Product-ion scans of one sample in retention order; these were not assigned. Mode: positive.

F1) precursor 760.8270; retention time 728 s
158.963;23
184.072;13
200.952;8
206.901;5
216.921;39
218.921;18
226.949;100
294.933;7
352.895;17
420.891;6

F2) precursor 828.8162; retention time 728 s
158.962;15
200.950;14
216.924;46
218.918;16
226.908;11
226.951;100
294.937;10
352.899;16
420.881;13
430.913;11

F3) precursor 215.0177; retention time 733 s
144.979;6
148.977;26
150.974;30
162.992;100
163.995;10
164.991;70
174.978;6
186.016;5
213.115;16
215.019;7

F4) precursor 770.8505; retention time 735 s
158.963;18
226.950;100
227.952;4
294.934;6
362.921;21
430.913;12

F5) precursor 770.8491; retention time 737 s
158.964;14
226.950;100
227.952;3
294.936;6
362.923;14
430.906;8

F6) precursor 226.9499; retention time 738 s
116.969;6
135.975;4
144.983;5
148.965;11
162.990;100
164.948;6
164.990;43
172.987;16
174.984;4
211.132;4

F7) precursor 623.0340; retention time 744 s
331.953;14
393.968;23
413.978;14
455.988;18
475.995;22
477.989;38
540.006;98
541.019;12
558.018;38
623.031;100

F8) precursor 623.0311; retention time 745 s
331.954;13
393.967;21
413.974;18
415.973;14
455.987;23
475.994;27
477.991;43
540.007;100
558.017;32
623.032;90

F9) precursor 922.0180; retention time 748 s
194.939;3
226.946;5
241.067;3
250.943;5
301.143;14
302.146;4
565.973;4
789.973;3
848.880;4
922.018;100

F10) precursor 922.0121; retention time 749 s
158.967;3
226.953;4
301.136;12
302.151;4
552.104;3
666.189;3
694.664;3
790.024;4
870.477;3
922.022;100

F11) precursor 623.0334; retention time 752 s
331.955;14
393.970;29
413.977;17
415.971;16
455.984;18
475.994;21
477.990;39
540.006;100
558.020;36
623.032;92

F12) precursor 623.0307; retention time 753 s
331.954;17
393.970;25
413.976;14
415.969;12
455.987;21
475.991;23
477.990;41
540.007;100
558.017;32
623.031;98

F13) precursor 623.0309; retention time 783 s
393.969;26
413.975;16
415.974;16
455.986;21
475.993;22
477.988;39
540.005;100
541.013;14
558.017;36
623.032;96

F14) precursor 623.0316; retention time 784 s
331.952;12
393.969;25
413.977;15
415.971;15
455.987;22
475.992;22
477.989;38
540.007;100
558.020;32
623.032;87

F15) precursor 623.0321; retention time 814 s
331.952;15
393.971;24
413.976;16
415.973;15
455.988;19
475.995;24
477.990;39
540.006;100
558.017;33
623.032;91

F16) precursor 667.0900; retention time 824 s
539.925;4
540.014;12
541.003;3
621.912;7
622.028;100
622.951;3
623.032;12

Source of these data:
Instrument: maXis
This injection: method: positive mode LC-MS/MS, maXis; run type: blank
Study: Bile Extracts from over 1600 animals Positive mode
